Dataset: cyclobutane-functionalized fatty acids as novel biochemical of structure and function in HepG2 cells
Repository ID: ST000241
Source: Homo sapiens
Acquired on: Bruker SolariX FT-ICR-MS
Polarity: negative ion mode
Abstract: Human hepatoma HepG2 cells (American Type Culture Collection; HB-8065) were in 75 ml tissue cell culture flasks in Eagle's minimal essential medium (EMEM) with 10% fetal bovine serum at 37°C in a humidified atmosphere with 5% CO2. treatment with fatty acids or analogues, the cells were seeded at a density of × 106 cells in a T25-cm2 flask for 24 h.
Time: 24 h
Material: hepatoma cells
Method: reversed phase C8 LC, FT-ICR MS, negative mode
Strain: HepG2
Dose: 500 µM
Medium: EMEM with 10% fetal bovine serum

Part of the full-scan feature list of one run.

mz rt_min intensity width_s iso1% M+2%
883.601 33.26 1.1e5 19 - -
829.557 33.37 1.2e5 32 - -
804.546 33.38 8.9e4 22 - -
718.523 33.43 1.2e5 30 - -
806.572 33.46 9.5e4 22 - -
459.196 33.52 8.4e4 8 - -
459.196 33.68 8.8e4 14 - -
804.546 33.82 9.5e4 4 - -
870.523 33.82 8.0e4 6 - -
827.082 33.91 1.2e5 60 - -
718.524 33.94 9.2e4 7 - -
671.068 33.95 1.2e5 13 - -
258.858 33.95 6.7e4 39 - -
459.196 34.13 9.0e4 21 - -
883.600 34.19 1.1e5 6 - -
806.571 34.23 1.1e5 8 - -
830.571 34.26 7.9e4 4 - -
819.528 34.32 1.1e5 18 - -
718.523 34.34 9.6e4 22 - -
830.570 34.38 1.0e5 6 - -
671.067 34.38 9.3e4 15 - -
806.572 34.46 1.0e5 13 - -
459.196 34.55 7.7e4 9 - -
258.858 34.58 6.1e4 14 - -
718.521 34.61 8.3e4 9 - -
258.858 34.70 6.4e4 8 - -
459.196 34.73 6.5e4 11 - -
804.546 34.76 1.2e5 33 - -
883.601 34.77 9.8e4 13 - -
819.529 35.13 8.1e4 7 - -
718.523 35.22 6.4e4 6 - -
819.529 35.52 1.1e5 29 - -
804.546 35.55 8.5e4 10 - -
883.601 35.71 1.1e5 22 - -
806.571 35.71 1.0e5 15 - -
844.509 35.76 9.2e4 12 - -
819.529 35.79 1.1e5 14 - -
776.507 35.80 1.1e5 4 - -
830.571 35.92 9.1e4 14 - -
258.858 35.95 5.6e4 13 - -
844.509 36.01 8.1e4 10 - -
800.463 36.09 7.2e4 7 - -
459.197 36.10 6.9e4 7 - -
819.530 36.16 8.0e4 10 - -
671.068 36.19 9.8e4 5 - -
858.597 36.21 9.3e4 9 - -
844.510 36.27 1.0e5 7 - -
671.066 36.40 7.8e4 6 - -
981.098 36.53 1.0e5 6 - -
671.067 36.83 8.5e4 7 - -
830.572 36.86 8.3e4 5 - -
819.529 37.12 9.6e4 17 - -
858.602 37.43 9.2e4 9 - -
806.572 37.43 8.6e4 16 - -
844.510 37.46 1.1e5 16 - -
258.858 37.46 6.0e4 14 - -
671.067 37.49 9.5e4 17 - -
857.653 37.61 8.8e4 8 - -
751.513 37.80 8.0e4 10 - -
827.082 37.85 1.2e5 25 - -
793.514 37.98 1.2e5 5 - -
844.509 38.13 1.2e5 31 - -
748.551 38.15 1.1e5 27 - -
1421.881 38.19 1.0e5 9 - -
882.598 38.30 1.2e5 39 - -
793.515 38.45 1.1e5 27 - -
804.545 38.49 1.2e5 15 - -
751.514 38.54 1.0e5 23 - -
827.083 38.97 1.1e5 20 - -
1395.865 39.09 1.1e5 5 - -
854.569 39.09 9.4e4 7 - -
1369.859 39.22 9.4e4 6 - -
804.547 39.25 9.8e4 5 - -
830.569 39.31 8.4e4 7 - -
671.067 39.40 1.1e5 51 - -
258.858 39.57 5.6e4 11 - -
858.599 39.58 1.0e5 5 - -
870.523 39.61 8.5e4 13 - -
1395.868 39.73 9.5e4 9 - -
258.858 39.82 5.7e4 14 - -
870.524 39.87 8.1e4 12 - -
1370.863 39.88 1.1e5 8 - -
804.546 39.93 1.2e5 41 - -
854.570 39.96 1.1e5 8 - -
748.552 40.12 8.8e4 4 - -
1423.891 40.15 1.1e5 11 - -
830.570 40.29 1.0e5 6 - -
258.858 40.35 5.7e4 8 - -
855.571 40.41 8.6e4 6 - -
1450.911 40.48 1.0e5 6 - -
806.571 40.53 9.7e4 12 - -
671.068 40.59 1.2e5 22 - -
858.600 40.69 9.7e4 18 - -
870.523 40.71 1.1e5 7 - -
857.652 40.72 6.9e4 8 - -
671.067 40.78 1.0e5 17 - -
804.546 40.81 1.3e5 24 - -
882.597 40.81 9.6e4 7 - -
751.514 40.81 7.7e4 5 - -
258.858 40.86 6.8e4 6 - -
830.571 41.17 8.6e4 14 - -
1425.905 41.20 1.3e5 23 - -
981.098 41.23 8.3e4 7 - -
459.196 41.24 6.2e4 8 - -
748.551 41.35 1.2e5 48 - -
1372.881 41.35 1.2e5 6 - -
882.597 41.35 1.0e5 21 - -
806.572 41.35 8.3e4 11 - -
854.568 41.39 1.2e5 14 - -
804.546 41.42 1.2e5 15 - -
857.651 41.42 9.7e4 17 - -
1371.872 41.47 1.0e5 12 - -
671.067 41.48 1.2e5 10 - -
804.546 41.56 1.1e5 13 - -
870.524 41.57 9.5e4 6 - -
882.597 41.62 8.2e4 4 - -
855.571 41.68 9.1e4 6 - -
776.507 41.68 8.0e4 8 - -
459.196 41.77 9.6e4 20 - -
845.513 41.84 8.3e4 8 - -
804.546 41.87 8.4e4 13 - -
827.084 41.89 9.6e4 11 - -
830.557 41.96 8.3e4 6 - -
981.096 42.06 1.0e5 11 - -
751.515 42.09 1.0e5 24 - -
793.515 42.15 8.5e4 9 - -
870.523 42.21 1.2e5 12 - -
459.196 42.24 6.5e4 7 - -
671.068 42.35 1.2e5 46 - -
748.551 42.35 1.2e5 18 - -
793.515 42.36 1.0e5 14 - -
857.651 42.41 1.0e5 6 - -
827.082 42.50 1.2e5 30 - -
804.546 42.57 1.0e5 12 - -
459.196 42.83 1.0e5 14 - -
857.652 42.92 1.0e5 13 - -
870.523 42.93 1.0e5 14 - -
804.546 43.02 1.2e5 11 - -
748.551 43.04 8.6e4 7 - -
671.068 43.21 1.1e5 16 - -
870.523 43.27 1.0e5 8 - -
845.512 43.39 7.4e4 6 - -
830.572 43.44 1.1e5 11 - -
671.067 43.51 1.2e5 15 - -
858.598 43.56 8.0e4 8 - -
748.552 43.60 1.2e5 10 - -
671.068 43.68 1.0e5 4 - -
776.507 43.69 7.7e4 12 - -
858.598 43.83 8.9e4 8 - -
793.515 43.92 1.1e5 17 - -
804.546 43.92 9.4e4 5 - -
459.196 43.92 7.6e4 8 - -
650.853 43.99 7.5e4 5 - -
459.196 44.01 6.8e4 5 - -
751.514 44.09 1.0e5 23 - -
981.098 44.17 8.6e4 6 - -
748.550 44.20 8.9e4 9 - -
804.547 44.23 8.2e4 16 - -
751.514 44.32 9.4e4 9 - -
882.597 44.33 7.8e4 7 - -
650.848 44.35 6.9e4 7 - -
827.085 44.53 8.5e4 10 - -
870.524 44.59 8.6e4 13 - -
671.068 44.60 9.1e4 4 - -
855.572 44.63 1.1e5 9 - -
806.571 44.80 7.6e4 15 - -
845.514 44.84 9.5e4 9 - -
857.652 44.89 1.2e5 10 - -
858.599 44.90 1.1e5 8 - -
671.067 44.90 1.1e5 8 - -
870.525 44.99 9.6e4 6 - -
804.546 45.02 1.0e5 41 - -
857.651 45.05 7.6e4 7 - -
858.599 45.12 9.2e4 8 - -
651.382 45.15 7.3e4 12 - -
882.598 45.18 8.9e4 12 - -
793.515 45.18 8.0e4 6 - -
1453.933 45.20 1.2e5 12 - -
671.067 45.23 1.1e5 19 - -
855.571 45.26 9.2e4 13 - -
870.523 45.33 1.1e5 26 - -
459.196 45.39 8.3e4 9 - -
751.514 45.47 1.0e5 5 - -
855.571 45.53 9.7e4 6 - -
858.600 45.53 8.5e4 7 - -
671.067 45.56 9.9e4 16 - -
804.546 45.72 1.1e5 28 - -
650.763 45.77 7.7e4 9 - -
258.858 45.78 5.6e4 7 - -
858.600 45.87 8.2e4 11 - -
778.531 45.90 1.2e5 4 - -
459.196 45.90 7.0e4 11 - -
855.573 45.93 9.0e4 13 - -
671.067 45.98 1.1e5 11 - -
857.652 46.04 1.2e5 51 - -
748.553 46.08 7.2e4 8 - -
459.196 46.11 7.6e4 7 - -
845.511 46.18 8.8e4 14 - -
778.532 46.23 1.1e5 23 - -
855.571 46.23 9.4e4 11 - -
751.514 46.26 9.7e4 28 - -
870.523 46.30 1.2e5 6 - -
804.546 46.36 7.2e4 4 - -
804.545 46.54 1.1e5 5 - -
1427.922 46.63 1.0e5 21 - -
778.533 46.66 7.9e4 4 - -
459.196 46.75 7.5e4 11 - -
804.546 46.78 9.2e4 9 - -
778.532 46.80 8.1e4 6 - -
857.652 46.84 1.1e5 21 - -
830.566 46.89 8.0e4 9 - -
857.652 47.14 1.1e5 17 - -
778.532 47.29 1.2e5 19 - -
870.523 47.29 1.2e5 11 - -
751.514 47.36 7.8e4 9 - -
671.068 47.39 1.2e5 15 - -
870.523 47.62 7.3e4 12 - -
751.514 47.81 1.0e5 17 - -
857.651 47.87 1.0e5 13 - -
855.571 48.05 1.1e5 19 - -
747.548 48.16 1.2e5 22 - -
778.532 48.20 1.0e5 32 - -
751.515 48.31 9.4e4 13 - -
459.196 48.31 6.7e4 11 - -
1401.910 48.34 1.1e5 13 - -
1425.912 48.38 1.2e5 14 - -
804.547 48.50 9.0e4 19 - -
778.532 48.53 1.0e5 12 - -
981.096 48.56 1.1e5 10 - -
827.084 48.56 1.1e5 18 - -
751.514 48.58 9.1e4 13 - -
1425.914 48.68 1.1e5 8 - -
1427.923 48.77 1.0e5 9 - -
778.531 48.79 1.1e5 6 - -
459.196 48.82 6.4e4 6 - -
804.545 48.88 8.1e4 9 - -
870.523 48.94 1.0e5 6 - -
858.599 49.00 1.0e5 10 - -
1425.912 49.04 1.1e5 13 - -
459.196 49.10 8.8e4 27 - -
1453.949 49.13 1.2e5 14 - -
1400.901 49.14 1.2e5 7 - -
1428.930 49.23 1.2e5 13 - -
981.099 49.37 1.1e5 9 - -
651.240 49.40 5.5e4 11 - -
1399.899 49.47 1.2e5 6 - -
747.548 49.50 1.1e5 13 - -
1453.940 49.65 1.2e5 7 - -
827.082 49.82 1.2e5 19 - -
459.196 49.86 1.1e5 32 - -
819.528 49.97 7.3e4 4 - -
776.544 50.12 8.8e4 8 - -
855.571 50.18 1.2e5 19 - -
858.600 50.36 9.1e4 13 - -
793.515 50.45 7.9e4 10 - -
870.523 50.47 1.2e5 13 - -
806.571 50.55 1.1e5 25 - -
671.068 50.64 1.1e5 8 - -
981.099 50.73 9.3e4 13 - -
650.617 50.83 6.6e4 4 - -
830.570 50.88 8.6e4 10 - -
981.098 51.03 1.2e5 17 - -
897.541 51.09 1.2e5 22 - -
1449.907 51.10 1.3e5 5 - -
845.652 51.18 7.9e4 12 - -
258.858 51.24 1.2e5 55 - -
828.533 51.27 1.2e5 29 - -
938.506 51.27 1.2e5 16 - -
883.600 51.30 1.0e5 14 - -
980.475 51.31 1.2e5 21 - -
669.085 51.33 8.2e4 4 - -
764.525 51.36 8.3e4 12 - -
777.510 51.39 1.0e5 14 - -
669.057 51.40 8.9e4 13 - -
880.584 51.42 1.1e5 7 - -
828.575 51.43 1.0e5 29 - -
1006.490 51.43 9.8e4 10 - -
871.526 51.46 1.3e5 10 - -
829.499 51.52 1.1e5 14 - -
223.036 51.54 7.1e4 28 - -
750.567 51.55 1.2e5 16 - -
267.531 51.55 9.0e4 36 - -
669.056 51.58 9.0e4 8 - -
276.203 51.58 8.8e4 44 - -
831.576 51.66 9.5e4 18 - -
669.085 51.91 9.2e4 6 - -
223.036 52.17 5.9e4 13 - -
223.036 52.55 6.4e4 17 - -
981.098 52.72 8.5e4 5 - -
827.082 53.32 1.1e5 16 - -
981.099 53.63 1.0e5 11 - -
981.101 54.77 1.1e5 8 - -
981.098 55.72 1.0e5 26 - -
650.702 56.13 8.5e4 4 - -
981.100 56.25 1.1e5 5 - -
981.099 56.58 1.1e5 13 - -
981.097 57.07 8.2e4 10 - -
981.098 57.41 1.2e5 17 - -
223.036 58.46 5.9e4 7 - -
671.067 58.56 1.2e5 23 - -
981.097 59.16 1.1e5 18 - -
